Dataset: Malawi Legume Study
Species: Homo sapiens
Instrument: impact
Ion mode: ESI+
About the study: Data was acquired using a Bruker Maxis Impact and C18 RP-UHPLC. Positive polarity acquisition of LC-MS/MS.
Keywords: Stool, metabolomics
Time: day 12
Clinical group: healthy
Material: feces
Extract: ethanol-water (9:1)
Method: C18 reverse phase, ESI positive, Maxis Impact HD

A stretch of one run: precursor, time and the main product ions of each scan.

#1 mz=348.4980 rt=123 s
206.1172:100 207.1192:17 277.1965:6 235.9713:6 235.9381:6 333.1897:5 217.0112:5 112.1106:5 149.0322:4 119.0565:4 267.1697:4 128.1062:4 346.1422:4 227.1068:4 107.0459:4 318.1857:4 330.8979:4 284.0066:4

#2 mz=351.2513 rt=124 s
206.1180:100 351.2464:46 303.1909:16 207.1226:15 149.0587:8 229.1353:7 264.1518:7 202.1342:7 307.9944:7 185.2083:7 277.1939:6 285.1731:6 233.9731:6 265.9876:6 147.0801:6 333.0370:6 143.0194:5 146.0619:5

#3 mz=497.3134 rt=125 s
497.3098:100 377.2596:20 147.0469:10 338.9110:9 362.2426:9 412.1394:8 388.2490:7 303.1750:7 112.1109:7 278.9943:7 413.1722:7 395.1758:6 452.9839:6 179.9941:6 214.1239:6 468.1671:6 363.2301:5 168.9820:5

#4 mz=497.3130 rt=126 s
497.3117:100 377.2597:14 378.2655:13 420.0252:9 203.1121:8 283.0248:7 351.2944:7 374.4607:6 278.1145:6 376.0469:6 377.1702:6 206.9982:6 340.2196:6 346.1440:5 366.0259:5 134.9257:5 422.0356:5 147.0404:5

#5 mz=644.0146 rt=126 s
644.0062:100 602.0262:25 641.0163:18 213.0446:7 641.4974:7 634.2795:7 185.9472:6 292.9455:5 358.0150:5 435.9480:5 205.0257:5 636.9003:5 614.2924:4 623.0595:4 413.2030:4 266.9542:4 359.4356:4 641.1744:4

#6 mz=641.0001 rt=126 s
602.0319:100 517.9951:65 538.0081:57 443.1786:54 581.9996:53 354.4137:49 356.8714:46 375.9478:43 247.9321:41 387.1128:41 564.1176:41 591.0743:41 602.9897:38 603.9470:38 379.9057:37 429.2312:37 622.0419:37 162.9178:35

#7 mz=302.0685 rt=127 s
107.0499:100 195.0277:78 136.0428:39 177.9999:24 197.0225:21 90.0354:20 108.0554:18 116.0695:17 96.0549:12 275.1620:11 196.0246:11 148.0421:10 154.9408:10 155.0744:10 272.0151:9 281.1756:9 138.0374:8 102.0532:8

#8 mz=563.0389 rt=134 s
293.0147:100 295.0157:18 294.0157:11 311.0293:6 290.0182:4 321.0387:4 436.0911:4 75.0451:4 157.0137:4 271.0380:4 241.0457:4 332.9026:3 220.1524:3 461.9980:3 258.9462:3 365.0754:3 144.0408:3 272.0396:3

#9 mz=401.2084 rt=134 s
401.2068:100 206.1195:49 207.1229:13 277.1793:11 107.0477:9 84.0773:9 179.0678:8 275.1618:8 118.0871:7 266.0377:6 389.0186:6 344.1336:6 399.3106:6 211.1241:5 173.0935:5 142.0556:5 393.6912:5 201.0657:4

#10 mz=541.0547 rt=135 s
271.0301:100 156.0119:57 273.0347:14 272.0348:10 328.3677:8 410.1483:8 505.0215:8 440.0100:8 159.0108:7 488.2021:7 500.9880:7 331.9774:7 116.0209:7 251.9258:7 475.9656:7 109.0494:7 271.1248:7 337.1004:7

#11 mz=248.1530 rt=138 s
225.0917:100 248.1526:58 155.1185:40 226.0931:25 229.2058:21 129.1407:15 210.0657:13 203.2249:9 112.1109:9 240.1441:9 212.1788:8 79.0531:7 178.0791:7 163.0398:7 239.1007:6 107.0493:6 91.0507:5 131.0474:5

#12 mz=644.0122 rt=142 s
644.0095:100 496.2980:17 241.0382:16 413.1119:12 375.1544:11 327.0234:11 480.1280:11 564.6218:11 300.0130:10 362.0405:10 394.0707:10 478.1040:10 466.2556:10 274.9857:9 134.8226:9 401.1220:9 511.1492:9 126.0328:9

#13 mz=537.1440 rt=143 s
389.0908:100 371.0806:97 241.0381:82 223.0275:69 205.0185:31 372.0834:20 390.0944:17 187.0066:15 259.0522:12 242.0405:9 224.0324:5 391.0949:5 371.0327:5 373.0844:4 412.1094:4 245.0294:3 369.0862:2 227.0229:2

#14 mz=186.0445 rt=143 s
121.0640:100 149.0591:40 107.0476:19 122.0667:12 93.0710:7 91.0545:5 163.0040:4 169.0207:4 154.9991:4 144.0954:4 137.0539:4 180.0419:4 130.0290:3 175.0078:3 77.0388:3 95.0473:3 108.0511:3 158.0453:3

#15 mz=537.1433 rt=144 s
371.0810:100 389.0904:99 241.0395:93 223.0285:77 205.0176:30 390.0936:20 372.0827:18 187.0057:15 259.0488:11 242.0403:10 224.0301:8 412.1069:5 206.0193:4 391.0959:4 373.0850:4 371.0035:2 243.0413:2 260.0520:2

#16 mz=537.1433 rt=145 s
389.0920:100 371.0809:78 241.0387:69 223.0275:58 205.0169:23 390.0948:21 372.0856:16 187.0068:12 259.0503:10 242.0406:8 391.0996:4 224.0298:4 206.0226:3 412.1076:3 373.0749:3 260.0528:2 288.0531:2 225.0342:2

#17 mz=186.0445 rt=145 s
149.0602:100 121.0638:90 107.0467:41 151.0107:22 103.0543:21 108.0512:18 180.0183:14 132.9993:12 109.0674:11 126.0581:11 136.9897:11 155.0599:11 159.0046:11 173.0813:11 175.0335:11 98.9757:11 144.9905:11 163.9447:11

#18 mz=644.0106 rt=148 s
644.0118:100 641.0057:26 602.0165:7 535.2587:4 603.0244:3 292.1473:3 642.0089:3 470.9696:3 495.1325:3 387.9854:3 393.9689:3 473.4402:3 541.9982:3 600.4238:3 177.0455:3 641.4930:3 344.9232:3 373.0677:3

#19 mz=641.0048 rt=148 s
640.9965:100 602.0312:57 624.8954:53 287.9448:52 241.0073:48 337.9884:45 582.0186:44 355.8592:43 360.9830:41 525.3186:41 312.9946:39 429.1771:39 534.9848:39 416.9432:37 347.0286:36 352.1081:35 491.3826:35 513.6780:35

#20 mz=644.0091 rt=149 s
644.0107:100 641.0109:18 417.0447:12 458.8597:9 641.9982:9 339.2319:8 457.0094:7 337.2180:6 455.9890:6 582.0095:6 268.0736:6 426.1737:6 478.7316:6 481.8572:6 379.0150:6 641.5123:5 207.9535:5 419.0341:5

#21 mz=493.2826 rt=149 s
265.0796:100 466.2678:70 240.9683:56 225.0920:47 266.0903:47 291.2016:45 155.1160:43 349.1483:43 449.1457:41 183.0776:40 225.0737:39 278.1668:39 279.0861:39 294.1157:39 491.3986:38 262.0976:36 295.1076:36 226.0928:34

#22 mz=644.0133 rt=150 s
644.0112:100 641.0013:38 641.4969:10 602.0114:9 583.0311:6 415.4763:5 311.9459:5 498.2856:5 487.4292:5 618.0566:5 330.1794:5 287.0537:5 543.9304:5 574.5894:5 316.9722:4 443.0908:4 483.0207:4 434.9842:4

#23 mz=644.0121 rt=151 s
644.0107:100 641.0061:16 602.0214:7 435.9861:6 292.0031:6 320.9523:5 284.1246:4 295.1106:4 493.2036:4 545.0851:4 578.5203:4 436.2455:4 193.0539:4 254.0250:4 535.6464:4 248.8424:3 370.1268:3 306.8897:3

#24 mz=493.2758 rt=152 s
493.2806:100 155.1178:97 251.0678:64 466.2713:55 465.2176:51 225.0914:49 86.0997:47 361.0993:43 471.2150:43 118.0355:41 343.0248:41 166.0880:38 372.9294:38 373.4153:38 374.9466:38 212.1823:36 249.0062:36 378.8063:36

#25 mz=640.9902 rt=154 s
602.0217:100 511.5604:59 587.2666:50 295.1614:47 390.1263:47 414.1891:47 425.4559:46 566.1175:46 622.0237:46 566.0234:44 309.0705:43 527.5875:43 607.9711:41 521.3931:40 638.0050:40 433.4312:38 594.1511:38 125.9906:37

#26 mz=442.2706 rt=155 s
442.2724:100 206.1131:31 295.2231:15 425.2376:13 207.1244:11 294.2336:10 277.1766:8 392.9768:7 276.2062:7 162.0523:7 282.0550:7 229.0363:7 282.1167:6 359.0005:6 289.0130:6 129.1302:6 239.0899:6 254.1680:6

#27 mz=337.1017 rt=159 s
337.1056:100 130.0652:9 251.2447:9 158.9260:9 267.1088:9 161.0118:8 312.0260:8 186.9918:8 192.9097:7 253.1665:7 86.0619:7 186.0128:7 262.9811:6 281.0428:6 296.0463:6 299.1623:6 335.1088:6 111.0795:6

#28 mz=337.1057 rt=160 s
337.1071:100 229.0358:12 224.0229:8 119.0818:7 324.6731:7 224.1370:6 197.0477:6 185.1635:6 219.0510:6 264.0863:6 274.9481:5 183.0831:5 201.0289:5 322.2201:5 166.0873:5 219.1086:5 254.1190:5 333.0176:5

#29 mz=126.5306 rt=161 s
84.9593:100 91.0528:7 102.9666:5

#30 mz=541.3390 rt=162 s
541.3343:100 206.1155:15 442.2779:11 361.0362:10 393.2816:9 80.0685:9 160.0686:9 171.1452:9 272.0928:9 360.9714:9 100.0738:8 252.1083:8 323.0095:8 145.0663:8 376.2932:8 460.2562:8 207.1403:7 496.1308:7

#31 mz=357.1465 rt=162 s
357.1495:100 355.2853:13 320.1221:10 214.0202:10 159.1180:9 211.0675:9 333.0896:9 105.0360:8 111.1129:8 203.0769:8 243.0711:8 262.9161:7 283.0745:7 251.0826:7 337.1969:7 355.2419:7 354.9912:6 355.0872:6

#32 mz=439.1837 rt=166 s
439.1889:100 147.0434:50 292.2040:48 201.0546:41 204.1036:37 256.0622:24 120.0808:14 323.0881:14 422.1600:14 274.1752:12 275.1802:11 394.1704:10 394.0002:9 109.0919:9 202.0617:9 376.0546:9 421.2057:9 155.1152:9

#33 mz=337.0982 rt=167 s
337.1012:100 175.0294:14 248.9349:14 331.2294:12 315.1804:11 260.9976:10 145.0856:10 119.0815:9 189.0404:9 279.1603:9 204.0191:8 239.0261:8 164.0611:8 268.1183:8 331.1944:8 86.0963:7 295.1724:7 124.0777:7

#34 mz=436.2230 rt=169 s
436.2267:100 292.1978:24 320.1395:17 145.0285:15 204.1044:15 291.0583:14 279.1579:13 292.0631:13 120.0796:13 147.0456:12 419.2046:12 290.0803:11 348.1232:10 434.1815:10 119.0449:10 406.0831:9 429.4417:9 146.0374:9

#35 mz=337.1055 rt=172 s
337.1035:100 129.1037:10 245.0846:9 232.9211:8 265.0334:8 157.1066:7 263.0742:7 335.1786:7 328.0611:7 259.2093:7 319.1911:6 182.8501:6 120.0604:6 191.0871:6 302.1183:6 120.0815:6 221.0897:6 188.0554:5

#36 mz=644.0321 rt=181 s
640.9991:100 337.0844:67 602.0161:58 336.8705:54 306.1216:49 451.0222:49 245.0714:46 333.9546:46 641.5114:44 162.0692:39 298.0685:39 314.9818:39 402.0899:39 402.8558:39 562.4281:39 290.9039:38 352.0551:38 473.1041:38

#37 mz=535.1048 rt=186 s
287.0532:100 288.0654:21 145.0494:16 127.0401:13 295.7175:11 450.1294:9 499.3596:9 454.0098:8 512.0372:8 381.8606:7 138.8787:7 143.1150:7 260.0130:6 463.2941:6 524.6198:6 105.0163:6 177.0586:6 208.0586:6

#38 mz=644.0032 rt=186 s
644.0093:100 641.5067:13 641.0151:11 585.1757:8 588.1603:7 596.1905:7 431.0548:7 482.1860:6 516.6807:6 206.1223:6 256.2003:6 464.9518:6 568.0762:6 610.1454:6 623.0454:6 281.2155:6 428.1253:6 159.0951:5

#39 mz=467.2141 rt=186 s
467.2149:100 156.0805:13 319.0988:13 371.2296:13 319.0010:12 407.0332:11 126.0830:11 288.9481:11 407.7268:11 116.0673:11 205.0026:11 455.7033:10 296.0584:9 311.0995:9 413.9890:9 331.0830:9 445.1318:9 357.0430:8

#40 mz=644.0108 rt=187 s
644.0092:100 641.0023:18 602.0295:16 609.1630:15 563.0132:11 448.7542:10 641.5071:10 273.0764:10 595.7366:8 604.0457:8 430.0979:8 504.5651:8 407.0670:8 221.0547:7 401.4917:7 442.0786:7 492.1104:7 563.1392:7

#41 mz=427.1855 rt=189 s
427.1839:100 303.1090:56 425.2217:23 302.1064:18 304.1191:13 206.1265:11 258.1051:10 425.2621:9 144.0789:9 424.2658:9 145.0529:8 129.1018:8 205.1209:8 230.0919:8 315.0469:8 315.0932:8 327.9880:8 406.0094:8

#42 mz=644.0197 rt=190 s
644.0133:100 641.0109:13 602.0438:9 641.5028:7 602.0193:7 393.0367:6 532.6870:6 409.9147:5 337.0915:5 552.0933:5 616.5154:5 246.8707:5 350.0166:5 641.9742:5 386.0053:5 492.1357:5 599.2203:5 159.0459:4

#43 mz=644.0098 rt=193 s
644.0057:100 640.9892:13 641.3793:9 620.0032:8 175.1467:7 407.1189:7 314.0981:7 304.0506:6 453.2805:6 481.0811:6 201.0094:6 302.0451:6 324.1064:6 575.2287:6 548.9452:6 588.1365:6 605.2212:6 603.0228:6

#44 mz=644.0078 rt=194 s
641.0077:100 286.9239:77 570.1393:70 323.0952:68 533.1180:68 555.6376:68 486.0821:59 181.0392:57 303.1826:55 232.0996:54 337.9246:54 536.4374:54 217.1597:52 437.6946:52 547.2601:52 603.0236:52 241.1520:48 454.0236:48

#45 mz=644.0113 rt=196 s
644.0041:100 641.0088:17 120.0782:11 361.6534:9 642.0153:9 522.0760:8 586.0616:8 194.0618:8 341.1750:7 463.6772:7 551.0807:7 622.0394:7 583.2822:6 600.2808:6 602.0283:6 637.2253:6 364.9645:6 403.4261:6

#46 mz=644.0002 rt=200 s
644.0086:100 641.0125:16 602.0337:11 641.5106:8 582.0060:8 86.0981:8 448.3606:8 495.4771:8 625.6187:7 279.1888:7 366.0526:7 372.1244:7 603.0292:7 309.9899:6 585.8486:6 185.0362:6 481.9773:6 640.9572:6

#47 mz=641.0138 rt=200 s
602.0181:100 398.2958:39 565.1949:32 293.1215:30 520.3012:29 578.0652:29 172.9635:26 333.0426:26 514.7985:26 483.2051:25 497.2546:25 520.3940:25 244.0031:24 467.9461:24 603.0135:24 186.1120:23 505.9437:23 568.4371:22

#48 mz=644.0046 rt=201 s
602.0206:100 436.1315:63 565.5355:63 222.9245:56 269.0835:56 173.1295:54 606.1556:54 86.0958:52 562.0432:52 129.1015:50 431.1742:50 590.2192:50 601.9611:50 641.0191:48 392.1480:46 502.5096:46 554.2877:46 516.5044:43

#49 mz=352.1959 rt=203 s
164.0719:100 182.0804:86 136.0735:38 247.9383:23 303.1882:21 164.0495:20 86.0958:16 124.0772:14 165.0753:14 342.1976:12 238.0385:12 204.1350:10 183.0896:10 323.1132:10 242.9167:9 278.9417:9 282.0388:9 121.0109:8

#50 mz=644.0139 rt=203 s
644.0106:100 602.0248:13 640.9995:7 550.4857:5 536.9384:4 562.8038:4 538.6412:4 195.1517:4 558.4125:4 542.9752:4 413.9776:4 574.1206:3 381.6532:3 482.1324:3 504.7021:3 531.5410:3 533.2271:3 233.0025:3

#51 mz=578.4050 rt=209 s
578.4080:100 255.2087:7 575.2922:5 339.6706:4 161.1318:4 518.5801:4 533.0801:4 398.3499:4 199.1495:4 234.9503:4 500.0435:4 528.7042:3 567.2951:3 516.9957:3 549.2205:3 229.1548:3 326.0395:3 535.7585:3

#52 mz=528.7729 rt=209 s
528.7744:100 123.0407:12 520.7684:10 349.0296:8 147.1202:8 353.9988:8 119.1458:8 220.1331:7 393.0464:7 86.0967:7 334.0965:7 145.0610:7 260.9398:7 457.6653:7 485.2264:7 504.7035:7 443.0030:7 449.1616:7

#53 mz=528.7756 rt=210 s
528.7733:100 520.2664:8 460.2480:7 328.0574:6 519.7731:6 526.7388:6 315.2283:6 129.1053:5 427.3425:5 153.0060:5 170.0598:5 213.0483:5 473.7691:5 85.0279:5 101.0616:5 130.1080:5 430.9748:5 486.1252:5

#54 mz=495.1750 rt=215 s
130.0654:100 131.0636:12 443.9496:11 240.9215:10 153.0760:8 265.0157:8 322.1635:8 447.0370:8 210.9374:8 219.0148:8 247.0219:8 320.0158:8 341.9992:8 454.1373:8 320.9793:7 341.0239:7 470.2026:7 329.1490:7

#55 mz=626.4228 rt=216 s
623.0312:100 624.0341:29 626.4216:11 541.0090:5 622.0276:4 478.9898:4 622.9489:3 394.9735:3 243.9452:2 291.9365:2 246.9218:2 623.9629:2 290.9340:2 393.9674:2 285.9565:2 287.9409:2 332.9502:2 542.0135:2

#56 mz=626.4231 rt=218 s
623.0305:100 624.0355:40 626.4188:16 541.0118:9 247.9355:7 245.9365:5 478.9900:4 475.9889:4 229.9190:4 269.9354:4 289.9497:4 394.9778:4 622.0280:4 331.9554:3 274.9347:3 329.9588:3 290.9442:3 351.9571:3

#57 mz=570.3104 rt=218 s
570.3131:100 412.3208:20 510.2861:17 394.3187:12 463.2587:9 431.3320:8 383.3008:8 511.2887:6 177.0534:6 365.2901:6 413.3238:6 165.0960:5 353.1708:5 463.2236:5 552.3007:5 292.9773:5 430.3418:5 432.3448:5

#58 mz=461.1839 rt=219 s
461.1854:100 267.1054:12 393.1589:12 86.0954:11 203.1271:10 447.2085:9 428.6780:8 251.1689:8 259.0020:8 375.0045:8 384.1446:8 333.1167:7 413.0242:7 438.6897:7 442.5374:7 305.1137:7 372.1558:7 439.0445:7

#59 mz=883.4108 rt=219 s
323.0920:100 617.2500:83 883.4088:47 324.0974:43 439.1864:41 201.0538:30 256.0597:24 618.2510:24 267.1723:19 422.1552:19 440.1869:19 291.0644:18 235.0778:16 169.1018:14 589.2538:14 590.2627:14 250.1521:11 298.1112:11

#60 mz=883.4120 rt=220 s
323.0894:100 883.4227:61 439.1861:45 617.2523:43 618.2567:37 422.1675:31 324.0957:29 622.0346:18 177.0603:15 619.2593:13 315.1329:11 776.9969:11 137.0629:11 421.1787:10 533.3335:10 145.0302:10 267.1205:10 504.1121:10

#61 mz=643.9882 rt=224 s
641.0225:100 448.5089:60 318.9672:54 429.1220:52 478.9920:52 213.1185:51 339.2195:51 346.9741:51 602.0203:51 569.7138:49 246.9272:48 462.8861:48 489.7728:48 635.3325:46 371.1694:44 487.0725:44 589.2263:44 596.1429:44

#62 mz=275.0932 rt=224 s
107.0497:100 169.0523:19 108.0548:12 251.9673:12 268.9372:12 253.0379:11 108.0234:10 97.0657:10 167.0254:10 230.0132:10 272.0354:9 273.1766:9 235.0100:8 249.0232:8 151.0383:8 237.0092:8 154.9903:8 234.1342:8

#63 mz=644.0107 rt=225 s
644.0096:100 293.0381:13 562.0159:12 538.0114:10 602.0299:10 476.0085:9 232.1312:9 536.0374:9 520.0635:8 641.0211:8 218.1413:7 288.9179:7 337.9558:7 242.9278:7 375.0947:7 452.0858:7 509.2433:7 447.9819:7

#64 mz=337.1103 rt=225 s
337.1082:100 324.1388:12 160.0795:9 242.1047:8 293.0999:8 311.2057:8 205.0062:7 313.2101:7 154.9368:6 294.0070:6 312.9063:6 277.8004:5 93.0091:5 124.0775:5 176.0708:5 249.9989:5 294.2207:5 256.8992:5

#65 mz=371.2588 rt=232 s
349.0067:100 371.2603:99 353.2529:96 225.1634:38 353.1911:36 247.9298:27 246.9238:26 201.1696:26 185.1292:24 336.2404:24 299.2286:23 335.2411:22 351.9639:22 197.1279:21 360.3394:21 257.0279:21 297.1777:21 165.1233:19

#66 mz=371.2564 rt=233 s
353.2416:100 349.0069:87 229.9278:84 328.9301:49 183.9951:44 155.0899:41 196.9157:41 325.2507:41 336.0859:41 212.9087:38 333.1699:38 316.6939:37 340.2513:37 84.9608:35 95.0865:35 270.8179:35 360.0169:35 243.9439:34

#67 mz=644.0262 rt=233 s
641.5062:100 602.0166:77 640.9993:75 497.0385:53 372.9967:52 489.0123:51 603.0380:47 239.9932:44 641.7219:43 219.1421:40 406.2581:40 541.9872:40 340.9587:39 343.8862:39 352.2582:39 394.9253:38 409.9595:38 504.0376:38

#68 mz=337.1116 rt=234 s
213.1404:100 144.0819:92 314.0525:89 112.1101:87 319.8447:87 326.1196:84 95.0845:81 331.2253:78 282.0603:76 220.8873:73 215.0163:70 258.9058:65 262.9289:65 316.1551:65 321.2030:65 335.1964:65 206.9322:62 118.0822:59

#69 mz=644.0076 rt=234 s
644.0082:100 641.0074:13 297.1047:10 229.9923:10 226.0869:10 262.2574:10 457.9865:10 603.0334:10 219.0170:10 602.0319:10 404.9649:9 622.0361:9 464.1714:9 518.0193:8 616.4290:8 620.7322:8 273.0021:8 328.1198:8

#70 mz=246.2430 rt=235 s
246.2445:100 228.2323:15 187.0698:9 220.0361:9 136.9938:8 244.1872:8 173.0136:7 205.1266:7 222.0253:7 127.0582:6 181.0060:6 189.1274:6 145.0611:5 223.9284:5 237.0297:5 199.0662:5 211.1543:5 88.0771:5

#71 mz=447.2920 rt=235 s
447.2955:100 428.2809:10 193.1194:10 430.2267:9 138.0960:9 412.2247:9 399.8634:8 445.2921:8 117.0717:8 205.1647:7 371.0696:7 413.3601:7 180.1414:7 445.2242:7 135.0805:7 277.2174:7 86.0945:7 273.2255:7

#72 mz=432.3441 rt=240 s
414.3381:100 415.3405:25 432.3450:13 161.1326:11 273.2187:8 416.3451:7 131.0789:6 293.2125:6 350.0415:5 362.0840:5 396.2701:5 430.2176:5 310.9504:4 343.0846:4 182.1015:4 320.1945:4 376.3330:4 295.2253:4

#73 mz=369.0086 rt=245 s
229.9225:100 344.1323:89 192.9856:84 367.1703:84 308.1214:82 175.1472:73 251.0191:73 329.0045:70 317.7630:68 357.9734:68 247.1349:66 208.9597:64 300.1531:64 109.1029:61 206.9308:61 341.3988:61 227.9449:59 237.0019:59

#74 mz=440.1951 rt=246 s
177.0549:100 325.1091:24 178.0581:17 351.0851:15 145.0302:12 291.1344:11 326.1118:9 146.0334:8 375.0217:8 413.2085:8 431.2468:8 337.2050:7 436.9686:7 99.9871:6 243.0691:6 182.0749:6 380.0767:6 438.2588:6
